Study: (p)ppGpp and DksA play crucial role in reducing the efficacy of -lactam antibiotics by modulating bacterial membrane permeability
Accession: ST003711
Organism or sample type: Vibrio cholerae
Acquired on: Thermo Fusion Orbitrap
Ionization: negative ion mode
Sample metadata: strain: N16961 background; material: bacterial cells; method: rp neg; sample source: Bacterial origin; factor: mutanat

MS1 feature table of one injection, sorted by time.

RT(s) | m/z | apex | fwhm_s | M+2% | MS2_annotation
70 | 218.0296 | 6.6e4 | 7 | - |
72 | 111.0198 | 1.6e6 | 9 | - |
72 | 267.0723 | 1.2e5 | 9 | - | C9H15O9-
72 | 221.0668 | 4.8e4 | 11 | - |
72 | 161.0454 | 3.8e4 | 11 | - |
72 | 215.0674 | 3.7e4 | 12 | - |
72 | 115.9205 | 3.7e4 | 50 | - |
76 | 89.0243 | 5.6e5 | 11 | - |
76 | 157.0117 | 7.9e4 | 9 | - |
76 | 233.9469 | 4.3e4 | 7 | - |
77 | 306.0767 | 4.0e5 | 14 | 5 |
79 | 678.0958 | 1.2e5 | 14 | - |
79 | 96.9599 | 9.2e4 | 166 | - |
79 | 174.0407 | 8.1e4 | 14 | - |
81 | 189.8580 | 5.4e4 | 27 | - |
81 | 328.0587 | 4.4e4 | 14 | - |
83 | 267.0389 | 5.4e4 | 9 | - |
83 | 284.8635 | 4.2e4 | 9 | - |
83 | 179.9833 | 3.9e4 | 9 | - |
85 | 122.0246 | 1.3e6 | 9 | - | C6H4NO2-
85 | 190.0121 | 2.6e5 | 9 | - |
85 | 147.0298 | 1.7e5 | 11 | - |
85 | 207.0023 | 1.4e5 | 9 | - |
85 | 342.8776 | 6.1e4 | 9 | - |
85 | 312.9529 | 5.9e4 | 9 | - |
85 | 282.8664 | 4.6e4 | 9 | - |
85 | 129.0192 | 4.0e4 | 12 | - |
85 | 292.8953 | 3.8e4 | 9 | - |
85 | 344.8746 | 3.6e4 | 9 | - |
88 | 93.0077 | 4.6e4 | 30 | - |
88 | 158.9784 | 3.7e4 | 35 | - |
90 | 146.9385 | 6.7e4 | 39 | - |
90 | 192.9288 | 5.6e4 | 94 | - |
90 | 132.8677 | 3.9e4 | 46 | - |
92 | 146.9232 | 4.3e4 | 69 | - |
93 | 207.9312 | 2.6e5 | 177 | - |
93 | 145.9307 | 1.6e5 | 177 | - |
95 | 191.0197 | 4.1e5 | 14 | 2 | Citric acid, C6H8O7 [M-H]-
95 | 190.9284 | 1.1e5 | 179 | - |
95 | 267.0723 | 9.2e4 | 12 | - | C9H15O9-
95 | 243.8995 | 7.7e4 | 14 | - |
95 | 289.9369 | 4.8e4 | 14 | - |
95 | 303.9137 | 3.6e4 | 172 | - |
97 | 235.9262 | 5.3e5 | 177 | - |
97 | 221.0667 | 4.6e4 | 12 | - |
99 | 217.8656 | 4.7e4 | 188 | - |
100 | 206.9727 | 9.6e4 | 177 | - |
100 | 285.9087 | 5.9e4 | 172 | - |
102 | 101.0242 | 8.1e4 | 41 | - |
104 | 135.0311 | 2.7e6 | 11 | - | C5H3N4O-
104 | 203.0187 | 1.3e5 | 11 | - | C6H4N4NaO3-
104 | 271.0063 | 6.4e4 | 11 | - |
106 | 128.0352 | 2.3e5 | 12 | - |
109 | 93.0077 | 4.9e4 | 16 | - |
111 | 197.8079 | 5.4e4 | 35 | - |
111 | 195.8108 | 4.2e4 | 37 | - |
115 | 115.0035 | 8.9e5 | 11 | 1 |
115 | 182.9911 | 1.1e5 | 11 | - |
115 | 71.0137 | 6.9e4 | 11 | - |
115 | 199.9813 | 5.1e4 | 11 | - |
118 | 252.9164 | 4.4e4 | 173 | - |
123 | 246.0174 | 1.8e5 | 9 | - | C8H9NO6P-
123 | 239.9031 | 7.1e4 | 173 | - |
125 | 178.9777 | 1.3e5 | 175 | - |
125 | 243.8995 | 6.6e4 | 34 | - |
127 | 330.0611 | 6.8e4 | 19 | - | Deoxyadenosine monophosphate, C10H14N5O6P [M-H]-
131 | 117.0192 | 1.4e6 | 9 | 1 |
131 | 73.0293 | 1.0e5 | 9 | - |
131 | 187.8609 | 9.3e4 | 127 | - |
131 | 185.0067 | 7.0e4 | 9 | - |
131 | 189.8580 | 5.9e4 | 35 | - |
131 | 261.9419 | 5.8e4 | 9 | - |
131 | 201.9969 | 5.5e4 | 9 | - |
131 | 99.0086 | 3.8e4 | 11 | - |
132 | 214.8800 | 5.0e4 | 37 | - |
132 | 204.0336 | 4.3e4 | 14 | - |
138 | 93.0077 | 4.8e4 | 57 | - |
141 | 75.0086 | 2.3e5 | 180 | - |
145 | 248.0541 | 5.1e4 | 11 | - | C10H11NNaO5-
145 | 180.0665 | 3.9e4 | 11 | - |
148 | 243.0624 | 1.9e6 | 12 | 1 |
148 | 289.0679 | 1.6e6 | 12 | 2 |
148 | 306.0581 | 9.9e5 | 12 | 2 |
148 | 279.0391 | 4.2e5 | 12 | 31 |
148 | 311.0498 | 1.8e5 | 12 | 2 |
148 | 379.0373 | 4.9e4 | 14 | - |
148 | 102.9566 | 4.6e4 | 32 | - |
150 | 387.9849 | 9.8e4 | 14 | - |
150 | 357.0554 | 4.6e4 | 12 | - |
150 | 367.9272 | 3.8e4 | 14 | - |
162 | 119.9468 | 3.6e4 | 27 | - |
164 | 256.9553 | 5.2e4 | 166 | - |
169 | 192.9288 | 3.7e4 | 83 | - |
177 | 257.0781 | 9.9e4 | 16 | - |
177 | 133.0505 | 8.0e4 | 9 | - | C5H9O4-
177 | 321.0495 | 3.8e4 | 19 | - | C10H14N2O8P-
177 | 101.0242 | 3.6e4 | 7 | - |
178 | 102.9566 | 4.3e4 | 11 | - |
184 | 611.1451 | 9.0e4 | 27 | 9 |
184 | 119.9468 | 4.0e4 | 12 | - |
189 | 102.9566 | 4.4e4 | 16 | - |
196 | 158.9784 | 5.1e4 | 117 | - |
198 | 101.0242 | 3.8e4 | 9 | - |
203 | 145.0505 | 9.2e4 | 9 | - |
205 | 119.9468 | 3.7e4 | 21 | - |
207 | 80.9747 | 8.2e4 | 94 | - |
207 | 93.0077 | 4.8e4 | 41 | - |
208 | 207.8367 | 4.7e4 | 27 | - |
214 | 282.0846 | 5.2e5 | 7 | - |
214 | 350.0720 | 5.9e4 | 7 | - | C11H13N5NaO7-
214 | 345.0802 | 4.5e4 | 7 | - |
217 | 273.0730 | 7.4e4 | 7 | - | C10H13N2O7-
217 | 248.9606 | 4.5e4 | 99 | - |
217 | 678.0959 | 4.4e4 | 37 | 9 |
217 | 227.0674 | 3.8e4 | 7 | - |
219 | 119.9468 | 3.8e4 | 14 | - |
221 | 101.0242 | 3.8e4 | 30 | - |
223 | 378.0979 | 8.1e4 | 9 | - |
223 | 158.9784 | 5.2e4 | 19 | - |
224 | 162.8390 | 5.7e4 | 21 | - |
224 | 93.0077 | 4.9e4 | 30 | - |
224 | 259.1301 | 4.3e4 | 7 | - |
226 | 145.0505 | 5.0e5 | 7 | - |
226 | 524.6266 | 1.9e5 | 14 | - |
226 | 189.8580 | 5.7e4 | 69 | - |
226 | 213.0381 | 5.2e4 | 7 | - |
228 | 219.8454 | 5.3e4 | 184 | - |
228 | 102.9566 | 4.8e4 | 30 | - |
230 | 146.9658 | 8.1e5 | 85 | - |
230 | 129.9756 | 1.2e5 | 147 | - |
230 | 180.9731 | 5.1e4 | 127 | - |
230 | 265.8511 | 5.0e4 | 172 | - |
230 | 119.9468 | 4.6e4 | 11 | - |
231 | 312.0951 | 6.9e5 | 5 | - |
231 | 329.0853 | 1.8e5 | 5 | - |
231 | 134.0471 | 6.8e4 | 7 | - |
231 | 266.0898 | 5.7e4 | 5 | - |
231 | 96.9599 | 5.0e4 | 7 | - |
233 | 245.1144 | 1.7e5 | 7 | - | Val-Glu, C10H18N2O5 [M-H]-
233 | 352.0512 | 1.1e5 | 7 | - |
233 | 147.0661 | 1.1e5 | 7 | - |
233 | 403.0485 | 1.0e5 | 9 | - |
233 | 325.0323 | 8.1e4 | 7 | - |
235 | 267.0737 | 1.7e7 | 7 | 1 |
235 | 535.1544 | 1.8e6 | 5 | - | C20H23N8O10-
235 | 330.0693 | 1.0e6 | 7 | - | C10H12N5O8-
235 | 335.0611 | 7.1e5 | 9 | - |
235 | 303.0503 | 3.9e5 | 7 | - |
235 | 268.0711 | 1.9e5 | 7 | - |
235 | 411.9961 | 1.3e5 | 7 | - |
235 | 135.0310 | 7.4e4 | 7 | - |
235 | 313.0792 | 5.6e4 | 5 | - |
235 | 397.0315 | 3.8e4 | 9 | - |
237 | 282.0845 | 7.9e6 | 7 | 1 |
237 | 550.1653 | 1.2e6 | 7 | - |
237 | 328.0900 | 5.9e5 | 7 | - | C11H14N5O7-
237 | 596.1708 | 3.7e5 | 7 | - |
237 | 345.0801 | 3.7e5 | 9 | - |
237 | 318.0612 | 2.6e5 | 9 | - |
237 | 572.1472 | 1.9e5 | 7 | - |
237 | 613.1610 | 1.9e5 | 7 | - |
237 | 586.1421 | 1.5e5 | 7 | - |
237 | 283.0817 | 1.2e5 | 7 | - |
237 | 150.0420 | 4.7e4 | 5 | - |
237 | 580.1301 | 4.1e4 | 7 | - |
237 | 602.1570 | 3.8e4 | 7 | - |
238 | 350.0719 | 4.5e5 | 7 | - | C11H13N5NaO7-
238 | 320.0582 | 8.3e4 | 7 | - |
238 | 427.0069 | 6.8e4 | 7 | - |
238 | 418.0595 | 6.1e4 | 7 | - |
238 | 367.0621 | 5.9e4 | 7 | - |
238 | 340.0431 | 4.4e4 | 7 | - |
240 | 96.9599 | 4.0e4 | 9 | - |
242 | 438.5842 | 6.4e5 | 18 | - |
242 | 878.1760 | 4.8e4 | 14 | 9 |
244 | 373.1003 | 1.3e5 | 7 | - |
244 | 80.9747 | 7.9e4 | 184 | - |
244 | 93.0077 | 4.6e4 | 9 | - |
244 | 219.8454 | 4.3e4 | 120 | - |
244 | 101.0242 | 4.2e4 | 12 | - |
246 | 92.0068 | 1.3e5 | 597 | - |
246 | 239.9031 | 5.2e4 | 126 | - |
246 | 265.8511 | 4.2e4 | 115 | - |
247 | 251.0787 | 5.2e5 | 5 | - |
247 | 266.0896 | 2.4e5 | 5 | - | C10H12N5O4-
247 | 319.0660 | 5.3e4 | 11 | - | C11H12N4NaO6-
247 | 115.9205 | 4.0e4 | 30 | - |
249 | 303.0836 | 1.1e5 | 5 | - | C11H15N2O8-
249 | 257.0781 | 9.4e4 | 5 | - |
249 | 374.0872 | 8.2e4 | 9 | - |
249 | 603.6614 | 5.3e4 | 16 | - |
251 | 111.0198 | 4.8e4 | 27 | - |
251 | 101.0242 | 3.6e4 | 11 | - |
253 | 221.9469 | 5.6e4 | 23 | - |
253 | 119.9468 | 4.8e4 | 28 | - |
253 | 215.8685 | 3.9e4 | 110 | - |
253 | 285.9087 | 3.9e4 | 147 | - |
254 | 588.6560 | 2.3e5 | 7 | - |
254 | 462.0671 | 4.2e4 | 9 | - |
256 | 102.9566 | 5.9e4 | 32 | - |
